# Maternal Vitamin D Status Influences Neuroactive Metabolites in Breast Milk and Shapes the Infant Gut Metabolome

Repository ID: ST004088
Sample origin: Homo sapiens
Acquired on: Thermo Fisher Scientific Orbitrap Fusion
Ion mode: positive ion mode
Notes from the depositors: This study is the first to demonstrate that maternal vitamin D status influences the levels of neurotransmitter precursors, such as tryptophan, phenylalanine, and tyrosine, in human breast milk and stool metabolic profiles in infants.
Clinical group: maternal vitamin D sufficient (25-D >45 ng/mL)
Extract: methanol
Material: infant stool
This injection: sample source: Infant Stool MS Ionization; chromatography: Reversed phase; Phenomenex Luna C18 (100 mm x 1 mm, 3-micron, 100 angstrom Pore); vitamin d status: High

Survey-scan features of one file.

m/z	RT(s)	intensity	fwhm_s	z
497.197	386	6.0e4	29	1
371.340	389	2.1e4	12	-
183.051	390	6.2e4	23	-
161.970	393	3.3e4	216	-
371.328	393	7.4e4	16	-
262.038	396	8.8e4	24	-
163.940	397	6.5e4	237	-
371.331	398	5.7e4	4	-
186.981	400	3.3e4	251	-
181.951	400	2.0e4	202	-
116.972	401	3.7e4	271	-
129.055	401	1.3e5	21	-
371.301	403	6.8e4	13	-
257.113	406	1.3e5	29	1
184.986	409	7.6e4	266	-
139.963	410	1.9e4	253	-
371.300	411	6.2e4	4	-
371.328	414	5.3e4	11	-
371.300	417	5.2e4	5	-
166.081	418	2.0e4	6	-
371.300	419	4.8e4	3	-
371.329	421	6.0e4	7	-
175.087	421	2.2e4	27	-
271.614	422	3.1e4	27	-
371.300	423	4.9e4	4	-
103.054	424	1.1e5	21	-
167.083	424	2.4e4	21	-
149.060	426	7.3e4	24	-
536.394	426	4.6e4	23	-
182.081	426	3.9e4	29	-
168.093	426	2.9e4	20	-
131.049	427	4.9e4	23	1
182.067	429	1.0e5	24	-
210.076	429	3.3e4	26	-
198.062	431	2.1e4	25	-
181.059	431	3.3e4	21	-
371.329	432	6.9e4	13	-
166.091	432	3.2e4	13	-
166.090	432	3.8e4	18	-
166.092	433	2.4e4	8	-
371.329	436	5.5e4	11	-
371.301	436	6.5e4	19	-
129.055	440	1.3e5	28	-
416.148	442	2.2e4	29	-
372.159	444	2.5e4	36	-
200.038	445	4.1e4	18	-
129.055	449	1.2e5	17	-
137.046	450	9.6e4	22	-
159.969	452	1.1e5	284	-
371.301	452	6.3e4	11	-
282.976	461	2.9e4	18	-
199.046	463	2.8e4	19	-
247.129	463	4.3e4	20	-
371.340	463	1.8e4	18	-
371.343	465	1.9e4	10	-
371.301	466	6.9e4	13	1
171.102	466	2.3e4	82	-
371.329	477	6.0e4	14	-
447.346	477	1.9e4	402	1
371.301	480	6.3e4	8	-
280.104	481	2.6e4	19	-
371.329	484	6.0e4	3	-
481.109	485	3.1e4	18	-
371.300	485	7.4e4	4	1
371.340	486	1.9e4	6	-
371.301	489	5.9e4	2	-
275.124	489	3.2e4	16	-
171.102	491	2.3e4	113	-
286.158	492	8.3e4	18	-
153.041	499	4.8e4	16	-
129.055	502	1.2e5	224	-
387.133	502	3.0e4	17	-
343.143	509	2.4e4	16	-
301.133	509	1.1e5	13	-
182.985	510	1.0e5	304	-
371.301	514	6.9e4	18	1
197.103	516	5.3e4	154	-
491.115	516	2.5e4	18	1
257.132	517	5.5e4	12	1
482.128	518	2.8e4	15	2
272.143	520	1.2e5	14	-
173.128	521	3.0e4	13	-
147.076	524	2.1e4	182	-
417.180	524	3.3e4	13	-
287.089	524	2.2e4	13	-
371.300	526	5.9e4	3	-
231.098	527	3.4e4	10	-
132.067	529	2.4e4	4	-
315.135	529	4.9e4	6	-
371.301	530	5.1e4	10	-
315.188	530	1.8e4	10	-
315.127	531	2.6e4	5	-
315.137	531	1.4e5	6	-
135.549	532	4.6e4	13	-
315.166	532	2.2e4	13	-
284.143	533	4.1e4	15	-
124.076	533	3.0e4	14	-
127.552	533	2.9e4	12	-
176.049	533	5.9e4	13	-
299.154	533	4.7e4	12	1
159.076	533	2.9e4	13	-
371.329	534	5.6e4	5	-
150.080	534	4.2e4	13	2
142.575	534	3.4e4	13	-
316.721	534	1.9e4	6	-
147.059	534	1.8e4	14	-
224.098	535	4.7e4	13	-
283.159	535	2.4e4	13	-
270.091	535	1.1e5	13	-
184.097	535	2.0e4	18	-
318.147	535	1.2e5	13	-
315.159	539	9.1e4	4	-
371.329	539	5.9e4	23	-
315.163	539	4.0e4	3	-
371.300	540	5.5e4	4	1
241.064	542	4.7e4	13	1
371.336	543	2.3e4	11	-
129.066	547	2.3e4	172	-
207.149	547	1.4e5	12	1
131.082	547	7.1e4	172	-
371.300	547	6.1e4	8	1
446.159	547	2.0e4	11	-
279.134	548	3.4e4	18	-
316.115	549	2.9e4	12	-
384.170	551	7.8e4	8	-
457.175	552	4.8e4	11	1
243.098	552	1.8e4	10	-
230.090	552	2.6e4	11	-
127.050	553	6.4e4	10	-
371.301	554	6.5e4	5	-
372.159	554	2.7e4	9	-
292.085	556	2.1e4	13	-
322.146	558	5.3e4	8	2
473.170	558	3.9e4	11	1
349.110	559	5.3e4	8	-
429.180	561	6.9e4	17	1
331.143	561	6.3e4	8	1
243.183	561	2.2e4	9	2
351.107	561	1.8e4	8	-
371.301	561	5.9e4	14	-
223.593	561	2.7e4	8	-
111.968	561	2.4e4	374	-
315.137	562	5.2e4	8	-
137.082	562	1.8e4	144	-
144.081	564	3.4e4	10	-
131.974	564	5.8e4	369	-
257.638	565	2.5e4	11	2
371.174	566	7.9e4	10	-
186.091	566	3.2e4	7	-
389.165	567	4.1e4	13	1
181.097	567	2.6e4	9	-
194.089	567	1.1e5	12	-
238.130	567	3.2e4	121	-
100.076	568	2.3e4	12	-
164.037	568	2.0e4	2	-
160.097	569	7.1e4	13	-
371.328	569	5.1e4	10	-
194.590	569	2.3e4	10	-
186.566	569	6.1e4	3	-
164.037	569	5.2e4	2	-
445.175	571	2.9e4	9	-
371.329	571	4.7e4	10	-
200.049	571	2.7e4	8	-
269.088	571	2.0e4	8	-
371.120	572	1.2e5	8	1
164.533	572	6.1e4	7	2
140.532	572	2.0e4	8	-
233.029	573	2.7e4	7	-
187.062	573	5.6e4	8	-
120.044	573	3.9e4	9	-
187.041	574	1.8e4	7	-
479.187	575	3.0e4	10	1
223.082	575	2.3e4	8	-
371.300	576	5.3e4	7	1
371.329	577	6.9e4	5	-
302.117	578	4.1e4	10	-
427.164	578	2.3e4	11	-
498.220	578	2.1e4	7	-
455.195	579	4.2e4	8	1
204.607	579	2.2e4	8	-
140.082	582	3.6e4	118	-
399.169	582	1.1e5	8	1
490.178	582	4.2e4	8	1
229.155	585	1.1e5	25	-
318.075	586	2.0e4	10	-
202.144	586	2.9e4	10	-
233.610	586	2.5e4	9	-
158.081	587	3.6e4	21	-
126.103	587	3.0e4	100	-
256.085	588	4.4e4	11	-
111.092	588	2.3e4	101	-
371.301	589	6.7e4	10	1
267.134	589	2.4e4	9	-
441.180	589	2.3e4	7	-
405.169	589	2.1e4	8	-
181.618	590	2.5e4	8	-
416.148	591	2.4e4	10	-
200.092	591	2.5e4	22	-
371.301	592	5.2e4	4	-
319.035	592	2.8e4	8	-
466.161	592	2.8e4	8	-
428.148	592	2.4e4	8	-
505.250	592	1.8e4	10	-
202.107	592	3.1e4	9	-
158.036	592	2.8e4	7	-
193.099	593	2.3e4	6	-
249.641	594	2.7e4	10	-
443.195	594	2.2e4	8	-
301.121	595	8.8e4	7	1
210.067	595	4.1e4	9	2
371.329	596	6.7e4	11	-
424.207	596	3.4e4	5	-
188.075	596	2.9e4	3	-
205.103	596	2.9e4	8	-
205.102	596	2.1e4	3	-
217.105	597	2.2e4	26	-
190.075	597	1.9e4	8	-
240.617	597	6.3e4	8	2
223.592	597	5.0e4	10	2
159.092	598	9.0e4	8	-
237.087	598	3.6e4	9	-
520.189	598	3.8e4	9	1
181.072	598	2.9e4	8	-
409.186	598	2.6e4	7	1
204.089	598	2.5e4	9	-
144.081	599	6.3e4	9	-
118.065	599	5.1e4	9	-
132.081	599	4.1e4	9	-
206.094	599	3.6e4	8	-
225.119	599	1.9e4	9	-
455.195	600	8.7e4	8	1
221.092	600	6.2e4	10	1
130.065	600	5.7e4	9	-
575.404	600	5.7e4	10	1
170.060	600	3.4e4	8	-
188.076	600	3.0e4	7	-
158.096	600	2.4e4	16	-
322.095	601	1.8e4	14	-
340.106	601	3.0e4	13	-
371.297	602	2.7e4	6	-
196.126	602	2.1e4	38	-
188.076	603	1.9e4	10	-
432.179	603	2.1e4	9	-
217.040	604	2.3e4	8	-
371.300	604	5.0e4	10	1
384.236	604	2.1e4	15	2
240.180	605	1.1e5	26	-
250.119	605	2.7e4	9	-
200.038	606	7.8e4	8	1
332.181	606	2.0e4	8	-
222.076	606	3.5e4	10	-
246.043	606	3.2e4	8	-
221.165	607	1.1e5	8	1
443.195	607	2.7e4	8	-
385.154	607	2.3e4	7	-
428.148	608	2.1e4	18	-
152.071	609	6.9e4	10	1
249.641	612	2.2e4	10	-
284.125	612	1.0e5	9	-
195.131	612	5.9e4	8	-
314.633	612	5.1e4	9	2
232.596	613	2.8e4	8	2
284.626	614	3.1e4	8	-
401.185	614	9.0e4	10	-
319.186	616	2.2e4	8	-
290.080	617	5.3e4	19	1
236.939	618	2.4e4	26	-
441.180	618	2.0e4	9	-
506.173	618	2.3e4	8	1
202.139	620	5.2e4	8	2
340.156	620	2.7e4	10	-
372.159	620	2.2e4	14	-
187.144	621	4.6e4	8	-
377.182	621	3.0e4	8	1
295.165	622	2.9e4	8	-
232.097	622	2.7e4	8	-
368.120	622	2.7e4	9	1
359.091	622	8.3e4	11	1
371.301	623	5.8e4	19	1
316.212	623	4.6e4	9	-
216.087	623	4.2e4	9	-
224.599	623	2.0e4	8	-
562.199	624	2.0e4	8	-
273.090	625	4.1e4	8	1
371.329	625	5.2e4	7	-
464.185	625	5.1e4	8	-
508.160	625	2.0e4	7	-
169.018	626	4.0e4	11	-
234.120	626	3.5e4	15	2
259.014	627	6.1e4	12	1
371.301	627	5.7e4	7	1
254.102	627	2.0e4	8	-
290.045	628	6.7e4	7	1
232.078	628	2.3e4	7	-
268.075	628	2.3e4	8	-
265.155	628	2.1e4	10	-
244.144	628	5.6e4	7	1
244.104	628	2.2e4	7	-
331.071	628	1.9e4	8	-
275.106	629	3.9e4	42	-
208.551	629	3.1e4	9	-
147.065	630	8.0e4	245	-
246.617	630	4.9e4	9	-
200.107	630	2.4e4	9	-
461.152	630	6.5e4	10	-
195.131	630	5.5e4	9	2
358.143	631	1.2e5	9	1
275.124	631	5.2e4	8	-
371.329	631	4.6e4	6	-
494.206	631	2.1e4	7	-
231.581	631	3.2e4	10	-
292.140	632	1.8e4	7	-
371.300	633	5.0e4	2	-
245.186	633	1.9e4	14	-
301.654	634	3.2e4	10	-
233.130	635	1.2e5	7	2
200.626	635	1.9e4	8	2
245.988	636	2.1e4	8	-
202.139	637	5.3e4	7	-
371.301	637	6.3e4	5	1
249.959	638	1.9e4	8	-
224.599	639	9.6e4	9	2
412.153	639	4.0e4	8	-
202.070	640	5.9e4	8	-
339.166	641	8.7e4	8	1
371.329	641	5.3e4	14	-
256.175	641	4.5e4	11	-
302.099	641	9.2e4	7	1
261.131	641	5.1e4	9	-
318.191	642	1.8e4	8	-
295.654	643	4.2e4	13	-
181.072	643	3.0e4	9	-
360.213	643	2.4e4	10	-
363.159	644	2.6e4	7	-
327.046	645	2.3e4	8	-
455.735	645	1.9e4	9	2
379.136	645	4.1e4	8	1
327.148	646	1.9e4	8	-
371.300	646	5.3e4	4	1
316.149	646	6.6e4	14	-
430.164	647	7.2e4	9	1
234.134	647	3.2e4	7	-
236.128	647	2.4e4	7	-
302.080	648	2.0e4	9	-
316.651	648	2.2e4	14	-
298.186	649	4.0e4	10	-
240.636	649	4.0e4	8	2
519.265	649	3.0e4	15	-
320.108	650	4.1e4	8	2
215.121	650	2.8e4	9	-
253.128	650	2.7e4	10	-
633.818	650	2.1e4	10	2
263.139	651	5.4e4	46	-
425.095	651	2.1e4	9	-
356.128	651	1.9e4	7	-
273.144	652	2.4e4	10	-
260.588	653	2.2e4	9	-
283.117	653	6.1e4	9	-
245.186	653	2.3e4	8	-
254.196	653	2.2e4	13	-
244.606	653	4.2e4	8	-
217.099	653	2.7e4	7	-
330.191	653	2.4e4	8	-
321.038	653	1.8e4	13	-
107.049	654	4.0e4	11	-
421.042	654	2.9e4	8	-
371.330	655	4.5e4	12	-
282.990	655	3.7e4	12	-
209.138	655	3.1e4	12	-
285.580	655	2.6e4	6	-
230.538	655	2.5e4	8	-
131.523	655	2.3e4	10	-
139.509	655	2.0e4	11	-
210.025	655	7.7e4	8	2
235.977	655	5.3e4	12	-
487.200	655	5.2e4	8	1
303.052	655	3.4e4	6	2
165.055	655	3.0e4	8	-
603.100	655	2.3e4	7	1
211.025	655	2.3e4	8	-
287.160	655	2.0e4	18	-
221.575	655	1.9e4	6	-
301.054	656	1.4e5	7	2
278.011	656	1.3e5	11	1
281.982	656	1.2e5	11	1
202.039	656	1.2e5	10	-
418.034	656	9.9e4	9	-
419.042	656	9.2e4	8	1
302.054	656	8.2e4	7	2
384.096	656	5.0e4	6	2
323.009	656	4.7e4	12	-
509.567	656	2.4e4	6	2
137.060	656	2.3e4	9	-
285.079	657	6.0e4	8	-
233.013	657	3.1e4	12	-
231.538	657	2.6e4	8	-
208.990	657	2.6e4	10	-
287.070	658	6.5e4	8	1
286.649	659	1.9e4	16	2
549.168	659	5.6e4	8	1
